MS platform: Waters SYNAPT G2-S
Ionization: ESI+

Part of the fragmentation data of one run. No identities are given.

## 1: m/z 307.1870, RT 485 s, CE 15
ABUNDANT | 108.0441 124.0382 141.0566 156.0773 230.0818 272.9529
LESS ABUNDANT | 125.0618 161.9957 195.0757 230.0586

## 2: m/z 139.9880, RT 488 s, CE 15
ABUNDANT | 100.9586 118.9669 120.1422 121.0667

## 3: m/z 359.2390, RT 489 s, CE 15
ABUNDANT | 359.2393
LOW ABUNDANCE | 124.0831 201.1617 203.0354 224.8529 258.0410 296.7127 297.1177 304.2751 338.8246

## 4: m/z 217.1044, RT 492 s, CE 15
ABUNDANT | 111.0787 113.0773 122.0664 128.1705 142.0797 149.0280 178.8906 196.0461
LESS ABUNDANT | 118.9179

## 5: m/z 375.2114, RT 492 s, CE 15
ABUNDANT | 168.1806 168.1998 203.7789 204.8000 229.9036 232.0387 304.1647 346.8971

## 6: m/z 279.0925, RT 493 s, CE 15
ABUNDANT | 201.0455
LESS ABUNDANT | 134.0988 142.0752 155.9071 163.1242 169.9898 170.1004 202.0480 243.7955 264.0579

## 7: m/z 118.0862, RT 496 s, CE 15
ABUNDANT | 109.0922

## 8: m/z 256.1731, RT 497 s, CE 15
ABUNDANT | 135.0453 156.8911 167.0694 174.8619 176.0633 220.0250 225.0986 228.0508

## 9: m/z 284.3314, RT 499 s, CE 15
ABUNDANT | 111.0770 174.8647 195.0685 209.8678 284.3346
LESS ABUNDANT | 107.0687 217.0059 224.0974 228.8982 230.9976

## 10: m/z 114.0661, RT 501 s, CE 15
ABUNDANT | 114.0903

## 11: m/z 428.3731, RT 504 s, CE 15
ABUNDANT | 191.1396 256.8903 309.2789 310.2818 319.2859 339.1904 359.1837 387.0163 392.4584 428.3674

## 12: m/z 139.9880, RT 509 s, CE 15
ABUNDANT | 132.6701

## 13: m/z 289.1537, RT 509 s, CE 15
ABUNDANT | 130.0652 163.0794 179.0015 200.9268 226.1160 229.0383 238.1567 280.0870

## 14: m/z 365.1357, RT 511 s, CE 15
ABUNDANT | 112.0615 112.9230 204.1411 218.9037 222.9113 226.9024 240.0453 317.0353 352.2403 354.0576

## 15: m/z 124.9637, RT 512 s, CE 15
ABUNDANT | 115.2254

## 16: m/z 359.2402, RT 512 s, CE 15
ABUNDANT | 235.0465 268.3014 359.2391
LESS ABUNDANT | 119.0819 125.8728 171.1005 216.8633 238.1169 261.1469 264.8085

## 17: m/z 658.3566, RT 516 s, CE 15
ABUNDANT | 218.8433 294.2784 385.1000 386.9158 394.7949 412.7955 414.7941 539.2845 560.0688 643.3298

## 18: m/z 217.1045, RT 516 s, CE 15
ABUNDANT | 121.0655 156.5782 161.0537 166.4665 200.4417

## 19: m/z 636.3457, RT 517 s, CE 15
ABUNDANT | 122.9251 187.0803 266.8723 271.1508 318.2123 363.7609 400.7034 462.3306 466.9511 540.2714

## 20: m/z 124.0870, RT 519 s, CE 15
ABUNDANT | 113.2871 124.0861

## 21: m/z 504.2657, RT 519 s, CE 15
ABUNDANT | 194.0014 296.9010 332.8805 362.0261 364.3170 449.0693 450.7502 452.6753 464.3858 484.0520

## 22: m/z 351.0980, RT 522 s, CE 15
ABUNDANT | 126.9752 163.9334 173.8416 197.1845 219.9617 269.9664 272.9051 274.8216 311.0791 331.8246

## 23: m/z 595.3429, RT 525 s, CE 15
ABUNDANT | 595.3416
LESS ABUNDANT | 244.8753 264.7936 296.9311 302.1545 391.8523 416.7971 419.7460 426.8766 590.7120

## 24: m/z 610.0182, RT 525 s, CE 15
ABUNDANT | 146.1290 184.0730 259.1240 322.9273 324.2483 324.8033 335.1212 339.3989 488.2143 567.2080

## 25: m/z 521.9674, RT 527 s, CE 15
ABUNDANT | 300.8073 330.2484 338.1089 343.9006 458.5558 482.1725 493.2638 520.0394 521.9634 521.9721

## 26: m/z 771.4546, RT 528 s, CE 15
ABUNDANT | 771.4544
LESS ABUNDANT | 318.7855 355.0237 360.3103 411.7733 472.1897 694.2781 709.2382 735.9131 736.4265

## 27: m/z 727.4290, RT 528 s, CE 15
ABUNDANT | 727.4211 727.4388
LESS ABUNDANT | 511.3566 584.8244
LOW ABUNDANCE | 365.9730 580.1317 582.2418 617.3688 649.4210 675.9724

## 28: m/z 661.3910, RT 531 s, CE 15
ABUNDANT | 661.3928
LESS ABUNDANT | 151.1072 171.0626 201.0516 280.1159 387.1395 390.8211 415.3416 526.8028 611.7648

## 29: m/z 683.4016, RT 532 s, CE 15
ABUNDANT | 427.4682 503.2890 522.7228 594.7697 679.4217 683.4056
LESS ABUNDANT | 285.8366 506.9951 547.6566 640.3989

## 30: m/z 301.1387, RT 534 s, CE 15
ABUNDANT | 121.8659 143.0694 144.0277 151.1328 179.0718 179.8715 183.0297 184.8883 273.1160

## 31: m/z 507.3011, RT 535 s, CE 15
ABUNDANT | 315.2094 332.0035 359.2041 362.0511 467.3108 494.2689 507.2970 507.3068
LESS ABUNDANT | 227.1973 396.4686

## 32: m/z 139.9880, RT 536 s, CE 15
ABUNDANT | 137.0872

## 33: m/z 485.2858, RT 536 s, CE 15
ABUNDANT | 485.2825
LESS ABUNDANT | 224.8629 306.1096 321.1936 344.1089 358.7971 363.9734 372.6952 374.8036 413.3621

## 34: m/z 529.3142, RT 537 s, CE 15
ABUNDANT | 152.0268 157.0831 285.2014 305.2590 422.8763 467.1549 481.7934 487.2938 497.8262 529.3186

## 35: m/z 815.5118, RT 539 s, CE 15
ABUNDANT | 815.5009
LESS ABUNDANT | 199.2119 200.8658 250.8450 334.0615 344.0171 468.2360 623.9034 630.2830 767.0540

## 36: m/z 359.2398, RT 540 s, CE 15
ABUNDANT | 261.0789 275.1193 288.9580 300.8531 305.1849 316.1449 319.1125 359.2430

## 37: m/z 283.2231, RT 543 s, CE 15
ABUNDANT | 140.9892 144.9936 159.0336 174.8617 202.1164 227.0248 229.0331 229.1534 240.2359

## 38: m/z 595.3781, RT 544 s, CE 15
ABUNDANT | 105.0674 595.3700 595.3799
LESS ABUNDANT | 112.9594 214.0538 303.1431 420.7978 440.2690 460.9099 508.2729

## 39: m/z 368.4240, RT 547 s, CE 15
ABUNDANT | 368.4266
LESS ABUNDANT | 119.9722 134.8713 225.9693 268.2611 296.7055 323.7076 336.1578 352.9684 356.3640

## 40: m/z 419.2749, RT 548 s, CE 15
ABUNDANT | 320.2283 419.2745
LESS ABUNDANT | 109.1012 247.0551 335.1809 345.0118 349.3686 359.8671 361.2648 417.1564

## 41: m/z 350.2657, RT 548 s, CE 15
ABUNDANT | 115.0546 148.0869 148.8569 181.1629 221.2218 246.1561 260.1299 262.7307 270.8266 299.1742

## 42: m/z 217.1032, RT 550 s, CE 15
ABUNDANT | 107.9322 114.8607 115.0517 129.1460 163.0815 164.8505 176.1183 184.1313 201.1290 205.1148

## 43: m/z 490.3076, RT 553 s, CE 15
ABUNDANT | 163.0344 190.9654 197.9734 202.9883 259.0085 277.0777 334.7053 351.1355 355.0536 378.7363

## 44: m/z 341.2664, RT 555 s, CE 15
ABUNDANT | 132.1055 166.1217 225.0445 240.2340 341.2619 341.2711
LESS ABUNDANT | 234.9473 251.7447 301.2888 311.1627

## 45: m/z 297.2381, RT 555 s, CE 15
ABUNDANT | 130.0657 216.2307 255.1525 292.2686 297.2418
LESS ABUNDANT | 184.8896 220.1239 228.9282 242.8775

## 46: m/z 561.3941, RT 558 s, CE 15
ABUNDANT | 561.3937
LESS ABUNDANT | 228.9166 364.8682 425.9440 486.8150 542.9661
LOW ABUNDANCE | 191.0791 216.2757 283.0686 350.7795

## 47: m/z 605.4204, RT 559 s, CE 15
ABUNDANT | 183.8776 260.9336 297.2376 349.1932 432.2075 437.1113 481.2354 542.3819 579.6900 605.4183

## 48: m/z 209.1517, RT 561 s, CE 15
ABUNDANT | 101.0202 109.0670 123.1143 126.0630 152.0068 159.0996 179.1010 194.1245 209.1550

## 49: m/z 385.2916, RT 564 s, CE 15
ABUNDANT | 102.0042 211.1263 227.0727 249.7227 385.2874 385.2964
LESS ABUNDANT | 275.2067 328.9478 339.7529 383.6656

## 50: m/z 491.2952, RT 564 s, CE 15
ABUNDANT | 145.9395 162.9041 305.9133 317.2055 331.0220 398.9418 419.1010 444.9041 452.7940 491.3021

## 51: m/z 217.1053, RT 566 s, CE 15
ABUNDANT | 115.0527 128.0647 132.0567 141.8555 164.0856 174.0508 183.0336 198.0473 199.0858 217.1089

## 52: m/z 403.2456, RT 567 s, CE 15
ABUNDANT | 159.0732 176.0408 205.0544 228.2324 239.9829 280.0821 283.2636 302.2235 356.9133 403.2495

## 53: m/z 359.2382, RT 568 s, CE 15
ABUNDANT | 264.9813 278.1702 311.0845 359.2391
LESS ABUNDANT | 341.3564 352.9522

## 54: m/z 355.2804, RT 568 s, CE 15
ABUNDANT | 177.0576 205.9468 221.2229 226.1779 243.9061 250.0947 286.0512 315.2216 355.2851

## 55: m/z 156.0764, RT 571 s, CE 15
ABUNDANT | 111.0167 113.0268 121.0261 156.0792

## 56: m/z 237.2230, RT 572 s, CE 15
ABUNDANT | 105.0701 118.9840 161.0459

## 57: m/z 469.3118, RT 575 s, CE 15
ABUNDANT | 191.0399 200.8620 202.8800 235.8857 245.8418 283.0789 367.7812 372.2873 446.8886 469.3121

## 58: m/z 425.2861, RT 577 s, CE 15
ABUNDANT | 160.9955 220.8703 230.2824 268.9774 294.0833 305.2295 371.3040 386.1797 420.2292 425.2888

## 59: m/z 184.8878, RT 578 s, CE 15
ABUNDANT | 100.0628 167.7120 168.6296

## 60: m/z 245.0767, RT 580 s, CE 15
ABUNDANT | 107.0598 117.0447 144.9919 162.0372 172.0898 174.0629 183.0732 188.1041 216.0736

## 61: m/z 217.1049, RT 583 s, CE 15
ABUNDANT | 116.0620 128.6935 149.0572

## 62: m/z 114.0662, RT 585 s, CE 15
ABUNDANT | 113.0933

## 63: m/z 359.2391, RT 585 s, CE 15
ABUNDANT | 184.8913 259.0871 359.2363
LESS ABUNDANT | 124.9911 187.9016 280.1301 310.0547 311.7271 339.1139 353.1921

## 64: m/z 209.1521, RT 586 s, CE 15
ABUNDANT | 109.0765 124.0545 138.0687 152.0094 193.1208 209.1544
LESS ABUNDANT | 112.0834

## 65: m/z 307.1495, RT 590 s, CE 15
ABUNDANT | 108.0430 156.0755 218.0254
LESS ABUNDANT | 125.0581 141.0517 173.0565 218.0303 225.0386 245.1059 290.9084

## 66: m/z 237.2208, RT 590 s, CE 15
ABUNDANT | 105.9044 107.0862 131.0842 150.0550 157.0862 179.1038

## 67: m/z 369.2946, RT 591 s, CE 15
ABUNDANT | 182.0612 268.2611 328.1286 369.2950
LESS ABUNDANT | 266.9919 267.0092 288.8531

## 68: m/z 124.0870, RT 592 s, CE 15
ABUNDANT | 103.8516 124.0873

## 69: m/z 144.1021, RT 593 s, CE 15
ABUNDANT | 105.5812 128.0492 132.0668

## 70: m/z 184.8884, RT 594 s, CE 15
ABUNDANT | 160.0993 170.0744

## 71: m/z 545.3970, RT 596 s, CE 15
ABUNDANT | 223.0494 545.3947
LESS ABUNDANT | 108.0469 216.8349 226.0780 285.8218 311.0753 395.2839 430.7825 536.1238

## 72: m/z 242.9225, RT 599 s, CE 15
ABUNDANT | 124.0873 173.0585 186.9117 188.0878

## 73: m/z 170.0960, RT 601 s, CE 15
ABUNDANT | 127.0543 142.1454 153.0687 170.0984

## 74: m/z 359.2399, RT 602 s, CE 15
ABUNDANT | 145.1445 184.8880 260.0658 328.8477 335.2440 359.2407
LESS ABUNDANT | 145.0090

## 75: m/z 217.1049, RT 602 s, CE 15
ABUNDANT | 108.0844 128.8277 149.0586 190.1327 191.1144 201.0794

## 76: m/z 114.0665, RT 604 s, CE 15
ABUNDANT | 108.8320

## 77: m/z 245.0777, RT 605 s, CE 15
ABUNDANT | 133.0658 134.0989 146.0681 173.0600 225.8965

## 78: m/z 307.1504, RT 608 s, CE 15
ABUNDANT | 108.0446 156.0765 173.0585 245.1007
LESS ABUNDANT | 127.0497 144.0540 154.0562 156.0121 172.0740 196.1521

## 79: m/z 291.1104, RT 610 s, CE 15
ABUNDANT | 148.0741 153.0232 187.0642 204.0750 249.0481 277.1774

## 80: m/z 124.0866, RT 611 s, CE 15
ABUNDANT | 122.3703

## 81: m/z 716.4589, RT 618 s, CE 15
ABUNDANT | 242.9264 311.1234 321.1780 378.1500 476.7077 489.1942 535.7808 605.8846 641.0244

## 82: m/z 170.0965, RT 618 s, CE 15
ABUNDANT | 143.0815 170.0943

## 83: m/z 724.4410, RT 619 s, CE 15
ABUNDANT | 146.9207 191.0305 202.8577 226.9509 327.1078 390.8727 461.8438 589.4158 601.5839 686.4490

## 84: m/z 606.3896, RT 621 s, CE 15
ABUNDANT | 495.5527 606.3817 606.3932
LESS ABUNDANT | 184.8889 285.6941 376.3453 464.7350 471.1963 516.9522 592.0958

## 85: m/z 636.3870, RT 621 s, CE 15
ABUNDANT | 126.9735 231.0982 331.3915 346.9117 351.1044 365.7668 523.9120 525.1448 621.8309 629.2814

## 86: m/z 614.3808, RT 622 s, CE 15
ABUNDANT | 200.8595 232.8074 269.9713 283.0483 308.8204 356.0832 397.9651 408.3315 453.9699 542.8933

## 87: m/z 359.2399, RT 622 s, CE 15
ABUNDANT | 134.9991 320.6573 359.2362
LESS ABUNDANT | 108.0072 185.1191 265.0718

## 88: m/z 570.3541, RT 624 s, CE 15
ABUNDANT | 232.8960 254.2113 272.8726 338.2812 385.2827 390.1881 445.8307 461.9711 516.8679 570.3611

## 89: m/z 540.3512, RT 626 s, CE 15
ABUNDANT | 185.8898 191.1393 202.8595 243.1230 266.8705 270.8519 271.2081 345.2364

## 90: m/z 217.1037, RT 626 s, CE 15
ABUNDANT | 121.0616 143.0742 191.1439 205.1224
LESS ABUNDANT | 160.0872 162.0556 175.0858 188.1207

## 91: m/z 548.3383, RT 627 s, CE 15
ABUNDANT | 200.8544 328.1893 365.9500 395.7837 431.9934 479.3705 505.3728 512.8314 515.3766

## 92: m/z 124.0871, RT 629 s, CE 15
ABUNDANT | 113.8325 124.0864

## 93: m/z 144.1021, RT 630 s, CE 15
ABUNDANT | 132.0815 144.1047

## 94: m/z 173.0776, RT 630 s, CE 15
ABUNDANT | 118.3738 160.0768

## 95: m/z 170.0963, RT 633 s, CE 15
ABUNDANT | 106.0645 113.5505 128.0640 170.0929

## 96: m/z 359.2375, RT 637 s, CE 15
ABUNDANT | 139.0050 175.9909 186.9214 229.1413 250.8212 256.2322 298.1113 307.6696 359.2338 359.2416

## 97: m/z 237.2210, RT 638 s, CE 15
ABUNDANT | 107.8846 136.9307 149.1309 158.9671 167.0339 197.0918 214.0861 228.0161

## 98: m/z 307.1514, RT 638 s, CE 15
ABUNDANT | 108.0450 154.0613 156.0758 173.0554 245.1011
LESS ABUNDANT | 133.1012 145.0614 154.0563 164.0603 218.0277

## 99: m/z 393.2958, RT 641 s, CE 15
ABUNDANT | 145.0240 170.9879 176.9752 251.1973 257.0901 282.1758 285.1367 288.9714 373.9243 393.2982

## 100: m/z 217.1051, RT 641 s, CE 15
ABUNDANT | 121.0997 147.0812 150.0368 162.0650 175.0759 177.1866
LESS ABUNDANT | 135.0791

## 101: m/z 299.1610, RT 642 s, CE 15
ABUNDANT | 135.0092 159.1871 172.9453 195.0344 238.2621 282.1942

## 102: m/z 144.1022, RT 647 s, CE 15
ABUNDANT | 115.0580 128.0517 144.1040

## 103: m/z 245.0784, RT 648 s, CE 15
ABUNDANT | 101.9855 129.0215 133.1670 134.9474 142.1234 163.0964 206.1892 209.1664

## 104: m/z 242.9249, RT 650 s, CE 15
ABUNDANT | 115.0542 137.8170 163.1012 169.1127 193.0964 199.0353 201.1246

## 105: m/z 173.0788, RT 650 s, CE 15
ABUNDANT | 132.0694 153.0356 161.1204

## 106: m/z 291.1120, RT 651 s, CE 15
ABUNDANT | 170.9936 203.1097 208.9206 250.6583

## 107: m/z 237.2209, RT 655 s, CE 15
ABUNDANT | 105.0317 120.9823 125.0642 125.0973 143.0396 207.0864 225.0162 237.2205

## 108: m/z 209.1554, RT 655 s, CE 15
ABUNDANT | 144.0566 176.1820 177.0915 179.0380 209.1574

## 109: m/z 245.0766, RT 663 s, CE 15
ABUNDANT | 194.0238 217.1233 231.0673

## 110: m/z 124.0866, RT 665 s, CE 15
ABUNDANT | 124.0870

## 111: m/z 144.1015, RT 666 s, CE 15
ABUNDANT | 144.0802 144.1012

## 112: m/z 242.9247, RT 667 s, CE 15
ABUNDANT | 124.0861 200.9905 211.0620 214.0952 233.0143
LESS ABUNDANT | 173.0583 173.1047

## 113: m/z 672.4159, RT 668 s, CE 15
ABUNDANT | 158.8750 253.8925 262.9186 265.1097 269.1413 400.8283 588.0566 642.4167 642.4340 672.4243

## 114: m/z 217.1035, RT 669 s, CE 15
ABUNDANT | 105.0695 118.9861 163.1233 176.1386 177.8838 189.1297

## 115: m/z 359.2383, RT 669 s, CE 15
ABUNDANT | 157.9942 159.1032 202.0497 203.0938 207.1173 240.8958 240.9579 269.1327 344.1577

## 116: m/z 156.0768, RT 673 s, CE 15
ABUNDANT | 103.4582

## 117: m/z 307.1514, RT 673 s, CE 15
ABUNDANT | 108.0452 156.0732 156.0788 173.0554
LESS ABUNDANT | 126.0650 141.1302 144.0828 154.0589 156.0104 156.0150

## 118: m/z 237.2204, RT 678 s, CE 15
ABUNDANT | 130.8740 136.9306 184.9919 194.0257 214.7579
